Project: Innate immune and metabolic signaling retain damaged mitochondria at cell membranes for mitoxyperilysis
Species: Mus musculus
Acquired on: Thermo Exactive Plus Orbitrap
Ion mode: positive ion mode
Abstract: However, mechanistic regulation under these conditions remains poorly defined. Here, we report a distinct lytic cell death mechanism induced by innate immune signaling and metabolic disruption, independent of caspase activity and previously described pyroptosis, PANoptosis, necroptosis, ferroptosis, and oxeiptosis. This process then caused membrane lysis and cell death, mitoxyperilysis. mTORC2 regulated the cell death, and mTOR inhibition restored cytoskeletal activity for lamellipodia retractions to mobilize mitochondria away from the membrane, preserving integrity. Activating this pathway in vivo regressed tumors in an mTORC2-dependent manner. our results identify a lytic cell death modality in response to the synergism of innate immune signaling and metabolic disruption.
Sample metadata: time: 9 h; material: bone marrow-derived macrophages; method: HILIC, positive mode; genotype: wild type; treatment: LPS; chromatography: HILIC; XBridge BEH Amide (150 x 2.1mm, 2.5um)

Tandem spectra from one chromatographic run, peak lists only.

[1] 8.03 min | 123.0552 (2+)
80.0494	88
82.0525	166
96.0444	26
123.0553	999

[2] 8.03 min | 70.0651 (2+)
53.0389	6
55.0420	48
68.0496	62
70.0652	999

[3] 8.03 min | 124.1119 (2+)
68.0495	36
79.0542	74
81.0699	149
82.0525	37
82.0651	27
83.0239	41
83.0560	49
83.0603	151
94.0651	43
95.0729	51
96.0808	100
124.1121	999

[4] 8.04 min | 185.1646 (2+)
58.0654	64
70.0652	142
72.0808	999
96.0807	49
97.0758	51
98.0964	163
112.0994	104
114.0914	522
124.1121	47
125.1073	43
126.1277	48
140.1070	54
141.1386	783
142.1227	176
168.1382	156
185.1648	378

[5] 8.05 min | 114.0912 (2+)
55.0545	38
58.0654	113
69.0699	27
70.0652	183
71.0685	65
72.0808	639
79.0542	33
86.0600	191
86.0964	58
96.0807	64
97.0841	96
114.0913	999

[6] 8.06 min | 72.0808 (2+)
55.0545	25
57.0575	7
72.0808	999

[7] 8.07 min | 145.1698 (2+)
58.0654	582
72.0808	58
100.1120	999
121.9661	215
145.1699	181

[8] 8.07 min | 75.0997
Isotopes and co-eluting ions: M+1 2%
75.0553	8
75.0998	999

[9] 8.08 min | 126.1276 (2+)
55.0545	25
56.0498	63
58.0653	12
59.0606	14
67.0544	10
68.0495	13
70.0652	24
72.0808	25
79.0542	9
81.0447	18
81.0699	27
82.0651	25
84.0682	10
84.0807	29
85.0396	18
85.0760	19
85.0841	8
96.0807	25
97.0886	47
98.0964	37
109.0761	50
126.1277	999

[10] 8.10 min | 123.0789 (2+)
80.0494	367
82.0525	999
96.0443	81
123.0788	43

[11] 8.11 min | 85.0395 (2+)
68.0496	13
85.0396	999

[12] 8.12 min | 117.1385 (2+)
58.0654	609
72.0808	654
73.0841	578
100.1120	999
117.1386	298

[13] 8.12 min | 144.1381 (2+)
58.0654	145
72.0808	307
100.1120	999
144.1383	294

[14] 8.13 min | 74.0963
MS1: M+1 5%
74.0964	999

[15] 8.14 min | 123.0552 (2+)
80.0494	90
82.0525	187
96.0443	22
123.0553	999

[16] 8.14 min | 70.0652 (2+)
53.0389	10
55.0420	45
68.0496	60
70.0652	999

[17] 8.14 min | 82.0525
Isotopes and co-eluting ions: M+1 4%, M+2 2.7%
54.0342	199
55.0375	879
65.0969	97
82.0525	999

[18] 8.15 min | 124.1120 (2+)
68.0496	48
79.0542	69
80.0494	30
81.0528	32
81.0699	173
82.0525	37
82.0651	30
83.0239	26
83.0560	63
83.0603	131
94.0650	26
95.0729	35
96.0807	87
107.0856	21
122.0965	38
124.1121	999

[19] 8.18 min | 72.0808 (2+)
55.0546	24
57.0576	6
72.0808	999

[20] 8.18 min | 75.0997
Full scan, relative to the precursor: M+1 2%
75.0553	7
75.0998	999

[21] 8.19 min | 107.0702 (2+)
66.0339	999
79.0542	60
89.0596	685
91.0542	118
105.0699	49

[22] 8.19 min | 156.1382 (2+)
58.0654	999
83.0491	81
156.1383	291

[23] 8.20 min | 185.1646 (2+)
58.0654	82
70.0652	134
72.0808	999
74.0964	120
96.0807	79
97.0760	49
98.0964	144
112.0995	109
114.0913	484
124.1121	45
140.1070	52
141.1386	833
142.1227	103
168.1381	150
185.1648	413

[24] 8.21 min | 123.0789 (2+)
78.0339	63
80.0494	714
82.0525	999
96.0443	195
106.0286	64
123.0786	53

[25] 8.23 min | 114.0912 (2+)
55.0545	39
58.0654	111
69.0699	29
70.0652	172
71.0685	62
72.0808	599
79.0542	35
86.0600	181
86.0964	60
96.0807	57
97.0841	96
114.0913	999

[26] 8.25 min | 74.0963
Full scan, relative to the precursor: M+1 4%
74.0964	999

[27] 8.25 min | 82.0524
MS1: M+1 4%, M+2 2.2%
54.0342	152
55.0375	913
67.0291	79
82.0525	999

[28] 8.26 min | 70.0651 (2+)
53.0389	10
54.0342	6
55.0420	43
68.0496	59
70.0652	999

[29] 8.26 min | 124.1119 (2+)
68.0496	44
70.0652	15
79.0542	82
80.0494	32
81.0528	28
81.0699	155
82.0525	28
82.0652	48
83.0239	29
83.0559	53
83.0603	118
94.0650	31
95.0729	35
96.0807	98
122.0964	25
124.1121	999

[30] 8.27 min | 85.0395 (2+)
58.0654	6
68.0497	8
85.0396	999

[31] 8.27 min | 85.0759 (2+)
68.0496	49
85.0760	999

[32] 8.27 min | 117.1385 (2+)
58.0654	637
72.0808	585
73.0842	517
100.1121	999
117.1386	293

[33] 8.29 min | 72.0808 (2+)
55.0546	27
57.0576	6
72.0808	999

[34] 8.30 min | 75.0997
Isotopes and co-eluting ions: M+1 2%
75.0554	5
75.0998	999

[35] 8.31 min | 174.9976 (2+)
62.9819	999
88.0215	94
130.0322	74
174.9978	221

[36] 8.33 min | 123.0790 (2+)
78.0339	76
80.0495	999
82.0525	527
96.0444	221
106.0287	100

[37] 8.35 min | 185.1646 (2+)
58.0654	82
70.0652	162
72.0808	999
74.0964	168
96.0809	72
97.0760	52
98.0964	151
112.0996	127
114.0914	513
124.1120	43
140.1069	40
141.1387	923
142.1227	128
168.1384	123
185.1649	382

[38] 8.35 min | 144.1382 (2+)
58.0654	150
72.0808	327
100.1121	999
144.1384	309

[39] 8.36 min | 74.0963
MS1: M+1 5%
74.0964	999

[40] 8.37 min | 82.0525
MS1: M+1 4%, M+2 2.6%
54.0341	348
55.0375	824
67.0417	69
77.9199	67
82.0526	999

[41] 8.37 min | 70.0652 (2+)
53.0390	9
55.0420	47
68.0496	59
70.0652	999

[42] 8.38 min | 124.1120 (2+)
55.0545	10
68.0496	42
70.0651	21
79.0543	69
80.0494	24
81.0529	51
81.0699	139
82.0524	22
82.0651	26
83.0239	19
83.0559	53
83.0604	93
94.0650	26
95.0729	34
96.0808	78
107.0855	26
122.0964	27
124.1121	999

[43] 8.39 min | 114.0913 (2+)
55.0545	32
58.0654	104
70.0652	184
71.0685	51
72.0808	633
79.0542	31
86.0600	164
86.0964	57
96.0807	54
97.0841	84
114.0914	999

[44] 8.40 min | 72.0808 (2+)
55.0546	25
57.0576	9
72.0808	999

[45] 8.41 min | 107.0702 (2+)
63.0442	61
66.0340	413
89.0597	999
91.0542	70
91.6231	44

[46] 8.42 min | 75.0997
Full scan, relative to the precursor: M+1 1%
75.0998	999

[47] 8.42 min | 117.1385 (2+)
58.0654	589
72.0808	534
73.0842	425
100.1121	999
117.1386	292

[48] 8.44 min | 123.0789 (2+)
78.0338	72
80.0495	999
82.0525	625
96.0444	219
106.0288	102

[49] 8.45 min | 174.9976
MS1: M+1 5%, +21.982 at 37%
62.9819	999
88.0216	46
130.0322	43
174.9978	210

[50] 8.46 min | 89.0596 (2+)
50.7151	23
51.3841	25
52.8904	23
53.2999	26
53.8145	24
55.0545	58
56.8060	23
58.0290	165
59.0094	23
59.9078	22
60.7558	28
66.7572	26
71.0685	66
72.0444	224
72.0808	317
82.7577	25
89.0597	999
91.6223	42
97.3206	31
103.2174	27

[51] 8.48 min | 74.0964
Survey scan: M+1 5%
74.0964	999

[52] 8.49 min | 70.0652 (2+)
53.0389	8
55.0420	46
68.0496	60
70.0652	999

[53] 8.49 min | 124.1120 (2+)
55.0545	12
56.0498	23
68.0496	42
70.0651	27
79.0542	74
80.0494	26
81.0529	24
81.0699	143
82.0525	11
82.0652	35
83.0239	12
83.0561	26
83.0604	64
94.0652	29
95.0730	49
96.0808	79
107.0856	18
109.0886	16
122.0965	29
124.1121	999

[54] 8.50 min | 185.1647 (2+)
58.0653	58
70.0652	165
72.0808	999
74.0963	166
96.0807	58
97.0761	46
98.0964	143
112.0996	116
114.0914	508
141.1386	868
142.1227	131
168.1382	109
185.1649	358

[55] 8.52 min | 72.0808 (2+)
55.0546	30
57.0576	9
72.0808	999

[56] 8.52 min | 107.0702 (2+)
63.0442	107
66.0340	319
89.0597	999
105.0698	48

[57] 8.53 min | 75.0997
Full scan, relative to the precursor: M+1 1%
75.0998	999

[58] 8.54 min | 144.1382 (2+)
58.0654	159
72.0808	313
100.1120	999
144.1383	304

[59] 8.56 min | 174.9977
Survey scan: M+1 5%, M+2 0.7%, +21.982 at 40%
62.9819	999
88.0216	45
130.0323	58
174.9978	206

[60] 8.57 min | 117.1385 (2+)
58.0654	599
72.0808	494
73.0841	360
100.1120	999
117.1386	286

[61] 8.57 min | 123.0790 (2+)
80.0494	261
82.0525	999
96.0444	81
123.0799	74

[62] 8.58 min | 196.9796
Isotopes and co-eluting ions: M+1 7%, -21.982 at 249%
62.9819	447
80.9478	100
130.0001	692
171.0004	999
196.9797	48

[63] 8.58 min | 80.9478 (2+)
54.0342	999
80.9478	220
